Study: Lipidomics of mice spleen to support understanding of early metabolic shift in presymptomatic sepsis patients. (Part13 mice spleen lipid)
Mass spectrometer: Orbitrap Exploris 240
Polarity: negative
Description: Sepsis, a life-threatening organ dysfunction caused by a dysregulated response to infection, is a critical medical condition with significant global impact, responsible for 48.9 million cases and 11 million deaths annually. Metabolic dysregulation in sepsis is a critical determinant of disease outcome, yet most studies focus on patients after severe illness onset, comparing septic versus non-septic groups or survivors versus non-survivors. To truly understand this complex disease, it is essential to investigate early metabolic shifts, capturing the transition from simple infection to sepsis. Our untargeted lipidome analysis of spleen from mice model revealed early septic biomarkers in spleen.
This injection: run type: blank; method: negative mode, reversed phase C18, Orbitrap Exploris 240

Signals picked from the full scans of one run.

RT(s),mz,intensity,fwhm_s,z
850,422.229,2.5e4,21,-
852,581.526,5.4e4,57,1
852,1321.328,4.4e4,4,-
852,1411.216,4.4e4,4,1
852,1400.187,4.0e4,3,-
852,244.888,2.5e4,133,-
853,1401.187,5.6e4,3,-
853,462.879,3.7e4,177,-
853,1425.191,2.7e4,3,-
853,1313.299,2.4e4,3,-
854,696.861,2.3e4,9,-
854,574.848,2.4e4,26,-
856,756.373,3.8e4,5,-
856,233.930,2.4e4,12,-
856,588.826,3.7e4,5,-
857,758.370,3.7e4,5,-
857,522.195,2.3e4,44,-
857,550.858,2.2e4,4,-
858,283.856,2.6e4,15,-
858,219.862,2.1e4,5,-
858,724.801,2.4e4,38,-
859,320.875,3.0e4,42,-
859,657.827,2.5e4,11,-
859,397.889,2.4e4,54,-
861,581.563,5.6e4,5,-
861,571.534,3.0e4,3,-
862,780.825,3.9e4,16,-
862,797.383,3.5e4,3,-
862,754.657,3.0e4,6,-
862,598.552,2.9e4,3,-
862,274.960,2.5e4,9,-
862,624.799,2.1e4,19,-
862,325.906,2.2e4,53,-
863,765.625,5.3e4,9,1
863,622.535,3.0e4,26,-
863,744.627,2.6e4,7,-
863,660.825,2.5e4,67,-
863,456.862,2.2e4,11,-
864,691.537,3.4e4,50,-
864,265.904,2.3e4,63,-
864,326.904,2.2e4,37,-
864,690.261,3.7e4,12,-
864,495.846,2.5e4,67,-
865,243.947,3.0e4,4,-
865,842.793,2.1e4,11,-
866,718.612,2.7e4,7,-
866,745.630,2.1e4,4,-
866,384.861,2.1e4,33,-
866,627.805,2.1e4,6,-
867,688.263,3.7e4,21,-
867,203.060,3.4e4,137,-
868,1465.316,4.6e4,3,-
868,1467.310,4.5e4,4,1
868,728.640,4.1e4,6,-
868,1396.346,4.0e4,3,1
868,1476.199,3.8e4,3,1
868,223.028,3.3e4,5,-
868,547.857,2.2e4,19,-
868,679.368,3.6e4,69,1
868,643.850,2.8e4,15,-
868,386.861,2.2e4,39,-
870,492.898,4.3e4,59,-
870,576.175,2.2e4,9,-
870,637.833,2.5e4,27,-
870,667.857,2.3e4,46,-
871,524.849,2.2e4,10,-
872,482.869,2.6e4,47,-
872,426.848,2.2e4,36,-
872,503.880,2.2e4,6,-
874,706.820,2.3e4,43,-
874,381.858,2.3e4,27,-
874,303.913,2.2e4,62,-
874,844.800,2.2e4,5,-
874,311.934,2.1e4,11,-
874,257.919,2.2e4,12,-
876,848.812,2.1e4,10,-
876,698.796,2.1e4,9,-
877,228.963,2.2e4,16,-
878,352.853,2.5e4,144,-
878,730.816,2.2e4,19,-
878,721.414,4.1e4,25,-
878,712.644,2.2e4,5,-
878,364.878,2.2e4,37,-
879,506.861,2.7e4,33,-
879,774.808,2.7e4,27,-
879,447.143,2.4e4,84,-
879,524.849,2.2e4,5,-
879,353.200,2.2e4,12,-
880,729.638,3.0e4,7,-
880,383.189,2.7e4,38,-
880,514.164,2.5e4,27,-
880,615.843,2.4e4,5,-
880,636.822,2.3e4,33,-
880,738.662,2.2e4,11,-
880,696.860,2.1e4,25,-
880,605.887,2.1e4,23,-
880,537.900,2.2e4,26,-
881,328.904,2.2e4,12,-
881,489.829,2.1e4,6,-
882,712.838,5.3e4,75,-
